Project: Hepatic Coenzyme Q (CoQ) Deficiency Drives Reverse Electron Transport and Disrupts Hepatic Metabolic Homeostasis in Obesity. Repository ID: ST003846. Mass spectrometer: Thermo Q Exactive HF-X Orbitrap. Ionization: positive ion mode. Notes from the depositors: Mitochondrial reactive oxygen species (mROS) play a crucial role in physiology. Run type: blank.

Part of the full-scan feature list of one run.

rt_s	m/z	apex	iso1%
855	101.072	9.9e3	-
856	222.893	2.4e4	-
856	146.081	1.3e4	-
856	115.124	1.3e4	-
856	152.107	1.3e4	-
856	246.912	1.2e4	-
856	153.074	1.2e4	-
856	175.986	1.1e4	-
856	148.112	1.1e4	-
856	93.022	9.3e3	-
858	241.105	1.1e4	-
858	151.087	1.1e4	-
859	189.998	1.2e4	-
859	94.066	1.2e4	-
860	242.106	1.7e4	-
860	179.036	1.4e4	-
860	240.181	1.4e4	-
860	172.147	1.1e4	-
862	188.092	1.5e4	-
862	143.082	9.6e3	-
862	135.102	8.3e3	-
863	136.950	2.1e4	-
863	145.015	2.0e4	-
863	344.114	1.3e4	-
863	101.060	1.2e4	-
863	185.081	1.1e4	-
863	444.933	1.0e4	-
864	106.066	1.8e4	-
864	219.037	1.4e4	-
864	114.114	1.3e4	-
864	153.101	1.3e4	-
864	190.958	1.3e4	-
864	183.102	9.9e3	-
864	272.186	9.8e3	-
866	197.165	2.9e4	-
866	195.174	1.4e4	-
866	351.100	1.3e4	-
866	303.929	1.2e4	-
866	282.052	1.2e4	-
866	325.144	1.2e4	-
866	200.201	1.1e4	-
866	403.151	1.1e4	-
867	139.973	1.5e4	-
867	166.055	1.3e4	-
867	336.153	1.2e4	-
867	148.096	9.5e3	-
869	112.087	1.3e4	-
869	245.079	1.3e4	-
869	183.033	1.3e4	-
869	130.098	1.2e4	-
869	120.983	1.1e4	-
869	134.118	9.2e3	-
870	322.898	1.5e4	-
870	154.134	1.4e4	-
870	146.948	1.2e4	-
870	155.155	9.6e3	-
872	144.951	2.0e4	-
872	125.071	1.5e4	-
872	200.005	1.3e4	-
872	143.118	1.2e4	-
872	299.971	1.1e4	-
872	147.113	9.1e3	-
873	179.126	2.3e4	-
873	114.070	1.4e4	-
873	196.145	1.2e4	-
873	264.038	1.1e4	-
874	225.110	2.6e4	-
874	195.074	1.4e4	-
874	242.106	1.4e4	-
874	140.033	1.3e4	-
874	72.045	1.1e4	-
874	186.186	9.7e3	-
874	212.165	9.0e3	-
876	195.173	1.8e4	-
876	316.083	1.7e4	-
876	152.127	1.5e4	-
876	201.019	1.1e4	-
876	318.976	1.0e4	-
876	364.143	9.9e3	-
877	140.107	1.7e4	-
877	236.129	1.6e4	-
877	301.950	1.6e4	-
877	394.301	1.5e4	-
877	176.983	1.5e4	-
877	263.985	1.5e4	-
877	196.181	1.5e4	-
877	240.181	1.5e4	-
877	207.150	1.3e4	-
877	239.217	1.2e4	-
877	254.947	1.0e4	-
877	294.228	9.4e3	-
878	520.334	1.4e4	-
878	293.209	1.3e4	-
878	229.236	1.2e4	-
880	368.841	1.7e4	-
880	125.026	1.4e4	-
880	113.071	1.3e4	-
880	403.151	1.2e4	-
881	194.886	3.2e4	-
881	195.100	1.4e4	-
